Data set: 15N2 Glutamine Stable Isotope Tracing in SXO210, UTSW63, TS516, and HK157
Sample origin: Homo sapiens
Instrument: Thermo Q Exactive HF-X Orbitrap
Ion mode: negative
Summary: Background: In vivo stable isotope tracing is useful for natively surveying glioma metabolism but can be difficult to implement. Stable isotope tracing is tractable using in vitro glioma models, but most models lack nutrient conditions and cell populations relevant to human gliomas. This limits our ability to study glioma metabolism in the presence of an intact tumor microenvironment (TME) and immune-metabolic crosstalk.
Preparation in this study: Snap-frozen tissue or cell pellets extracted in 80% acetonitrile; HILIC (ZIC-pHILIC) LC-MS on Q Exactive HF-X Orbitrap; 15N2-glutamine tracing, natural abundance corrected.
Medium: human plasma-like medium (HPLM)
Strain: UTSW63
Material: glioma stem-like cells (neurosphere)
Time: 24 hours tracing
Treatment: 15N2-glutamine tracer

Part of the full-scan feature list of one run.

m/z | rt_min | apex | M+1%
248.581 | 1.89 | 2.7e5 | 18
184.026 | 1.89 | 9.2e4 | -
176.010 | 1.89 | 7.0e4 | -
173.515 | 1.89 | 6.3e4 | -
96.960 | 1.89 | 5.8e4 | -
76.983 | 1.89 | 4.4e4 | -
373.045 | 1.89 | 4.0e4 | -
121.031 | 1.91 | 6.5e5 | -
285.126 | 1.91 | 4.3e5 | 17
157.999 | 1.91 | 1.2e5 | -
212.027 | 1.91 | 1.2e5 | -
145.087 | 1.91 | 1.1e5 | -
156.007 | 1.91 | 6.4e4 | -
100.985 | 1.91 | 5.7e4 | -
94.985 | 1.91 | 3.2e4 | -
249.078 | 1.93 | 1.1e5 | 30
156.998 | 1.93 | 1.1e5 | -
204.005 | 1.93 | 8.8e4 | -
187.026 | 1.93 | 7.1e4 | -
136.044 | 1.93 | 6.9e4 | -
156.955 | 1.93 | 6.2e4 | -
245.021 | 1.93 | 6.1e4 | -
173.118 | 1.93 | 3.5e4 | -
272.032 | 1.95 | 2.5e5 | -
130.059 | 1.95 | 2.4e5 | -
204.019 | 1.95 | 2.3e5 | -
94.998 | 1.95 | 1.9e5 | -
212.078 | 1.95 | 1.8e5 | -
224.859 | 1.95 | 1.2e5 | -
452.278 | 1.95 | 9.0e4 | -
129.083 | 1.95 | 7.8e4 | -
264.158 | 1.95 | 7.5e4 | -
185.057 | 1.95 | 6.4e4 | -
200.088 | 1.95 | 6.4e4 | -
497.167 | 1.95 | 5.9e4 | -
724.528 | 1.95 | 5.5e4 | -
155.037 | 1.95 | 5.3e4 | -
223.098 | 1.95 | 5.0e4 | -
236.105 | 1.95 | 4.4e4 | -
168.999 | 1.95 | 4.1e4 | -
289.011 | 1.95 | 3.8e4 | -
242.070 | 1.95 | 3.8e4 | -
112.004 | 1.95 | 3.3e4 | -
99.045 | 1.95 | 3.2e4 | -
96.977 | 1.97 | 3.6e5 | -
125.996 | 1.97 | 3.0e5 | -
212.015 | 1.97 | 1.4e5 | -
192.584 | 1.97 | 1.1e5 | -
351.038 | 1.97 | 1.0e5 | -
137.996 | 1.97 | 7.8e4 | -
167.009 | 1.97 | 7.8e4 | -
114.010 | 1.97 | 7.2e4 | -
424.247 | 1.97 | 6.4e4 | -
141.937 | 1.97 | 6.0e4 | -
157.006 | 1.97 | 3.3e4 | -
199.090 | 1.99 | 6.2e5 | 19
213.018 | 1.99 | 3.0e5 | -
188.951 | 1.99 | 1.3e5 | -
190.948 | 1.99 | 9.5e4 | -
159.066 | 1.99 | 9.3e4 | -
188.010 | 1.99 | 7.1e4 | -
399.188 | 1.99 | 6.2e4 | -
154.087 | 1.99 | 5.1e4 | -
111.937 | 1.99 | 5.0e4 | -
178.016 | 1.99 | 4.9e4 | -
137.024 | 2.01 | 4.2e5 | -
199.007 | 2.01 | 2.7e5 | -
211.964 | 2.01 | 2.0e5 | -
450.262 | 2.01 | 1.3e5 | -
163.015 | 2.01 | 1.3e5 | -
218.010 | 2.01 | 1.1e5 | -
237.124 | 2.01 | 1.0e5 | -
136.991 | 2.01 | 8.8e4 | -
108.983 | 2.01 | 8.2e4 | -
99.009 | 2.01 | 8.0e4 | -
283.048 | 2.01 | 6.0e4 | -
163.971 | 2.01 | 5.5e4 | -
194.020 | 2.01 | 3.7e4 | -
121.031 | 2.03 | 6.0e5 | -
217.026 | 2.03 | 4.8e5 | 13
174.007 | 2.03 | 3.4e5 | -
163.076 | 2.03 | 3.3e5 | -
241.072 | 2.03 | 2.8e5 | 26
190.016 | 2.03 | 2.8e5 | -
232.924 | 2.03 | 2.1e5 | -
212.016 | 2.03 | 2.0e5 | -
465.281 | 2.03 | 2.0e5 | -
209.003 | 2.03 | 1.7e5 | -
385.172 | 2.03 | 1.3e5 | -
93.034 | 2.03 | 7.1e4 | -
183.102 | 2.03 | 5.7e4 | -
234.064 | 2.03 | 5.4e4 | -
236.021 | 2.03 | 5.3e4 | -
426.286 | 2.03 | 4.9e4 | -
319.231 | 2.03 | 4.9e4 | -
174.963 | 2.03 | 4.5e4 | -
269.043 | 2.03 | 4.5e4 | -
228.160 | 2.05 | 3.8e5 | -
157.087 | 2.05 | 1.6e5 | -
120.035 | 2.05 | 1.4e5 | -
193.080 | 2.05 | 1.0e5 | -
186.072 | 2.05 | 7.8e4 | -
599.320 | 2.05 | 6.8e4 | -
137.012 | 2.05 | 6.1e4 | -
79.957 | 2.05 | 4.5e4 | -
203.021 | 2.05 | 4.3e4 | -
371.156 | 2.07 | 1.4e5 | -
522.283 | 2.07 | 9.9e4 | -
391.285 | 2.07 | 9.8e4 | -
241.084 | 2.07 | 8.9e4 | -
136.045 | 2.07 | 5.4e4 | -
77.014 | 2.07 | 5.2e4 | -
123.020 | 2.07 | 5.1e4 | -
140.986 | 2.07 | 5.0e4 | -
157.050 | 2.07 | 4.8e4 | -
240.101 | 2.07 | 4.7e4 | -
110.024 | 2.07 | 4.6e4 | -
131.071 | 2.07 | 4.1e4 | -
271.105 | 2.07 | 3.6e4 | -
151.010 | 2.07 | 3.5e4 | -
224.021 | 2.09 | 5.4e5 | -
422.327 | 2.09 | 1.4e5 | 29
160.949 | 2.09 | 7.7e4 | -
101.079 | 2.09 | 5.5e4 | -
174.963 | 2.09 | 3.8e4 | -
142.929 | 2.09 | 3.8e4 | -
296.006 | 2.10 | 7.0e4 | -
109.026 | 2.10 | 6.0e4 | -
385.114 | 2.10 | 4.7e4 | -
303.027 | 2.10 | 3.9e4 | -
198.965 | 2.10 | 3.5e4 | -
121.040 | 2.12 | 2.8e5 | -
134.996 | 2.12 | 9.2e4 | -
95.986 | 2.12 | 4.8e4 | -
171.012 | 2.14 | 4.5e5 | 10
94.964 | 2.14 | 1.1e5 | -
349.022 | 2.14 | 6.4e4 | -
73.018 | 2.14 | 5.7e4 | -
136.994 | 2.14 | 5.0e4 | -
94.982 | 2.16 | 1.2e5 | -
199.951 | 2.16 | 6.5e4 | -
159.031 | 2.16 | 6.2e4 | -
114.980 | 2.16 | 3.8e4 | -
124.040 | 2.16 | 3.4e4 | -
180.926 | 2.16 | 3.2e4 | -
242.985 | 2.18 | 1.6e5 | -
116.959 | 2.18 | 6.1e4 | -
145.050 | 2.18 | 4.1e4 | -
205.160 | 2.18 | 3.8e4 | -
168.949 | 2.20 | 9.5e4 | -
168.994 | 2.20 | 5.7e4 | -
384.831 | 2.20 | 4.7e4 | -
384.985 | 2.20 | 3.8e4 | -
206.046 | 2.20 | 3.8e4 | -
136.018 | 2.20 | 3.6e4 | -
146.024 | 2.20 | 3.5e4 | -
146.966 | 2.22 | 6.4e5 | -
846.622 | 2.22 | 3.3e4 | -
269.212 | 2.24 | 3.8e4 | -
179.024 | 2.24 | 3.5e4 | -
137.035 | 2.24 | 3.3e4 | -
176.994 | 2.26 | 6.2e4 | -
101.042 | 2.26 | 5.1e4 | -
158.126 | 2.26 | 4.0e4 | -
115.003 | 2.26 | 3.5e4 | -
136.969 | 2.28 | 5.9e4 | -
174.963 | 2.28 | 5.2e4 | -
88.048 | 2.28 | 5.0e4 | -
340.203 | 2.28 | 4.6e4 | -
143.021 | 2.28 | 3.5e4 | -
160.015 | 2.30 | 2.1e5 | -
223.919 | 2.30 | 4.1e4 | -
212.874 | 2.30 | 3.4e4 | -
100.985 | 2.32 | 6.2e4 | -
150.002 | 2.32 | 3.6e4 | -
139.003 | 2.32 | 3.3e4 | -
105.017 | 2.34 | 5.8e4 | -
161.018 | 2.34 | 4.7e4 | -
166.016 | 2.36 | 5.8e4 | -
816.576 | 2.36 | 4.7e4 | -
89.043 | 2.36 | 4.2e4 | -
313.078 | 2.36 | 3.6e4 | -
214.028 | 2.38 | 6.5e4 | -
137.029 | 2.38 | 3.9e4 | -
141.048 | 2.38 | 3.7e4 | -
134.007 | 2.38 | 3.6e4 | -
109.040 | 2.38 | 3.5e4 | -
103.040 | 2.38 | 3.3e4 | -
125.001 | 2.40 | 1.8e5 | -
124.996 | 2.40 | 1.2e5 | -
194.937 | 2.40 | 8.1e4 | -
162.982 | 2.40 | 4.5e4 | -
162.960 | 2.40 | 4.4e4 | -
254.874 | 2.40 | 3.7e4 | -
143.991 | 2.40 | 3.6e4 | -
305.215 | 2.40 | 3.3e4 | -
198.965 | 2.42 | 5.9e4 | -
90.010 | 2.42 | 3.9e4 | -
182.964 | 2.42 | 3.4e4 | -
198.954 | 2.43 | 1.2e5 | -
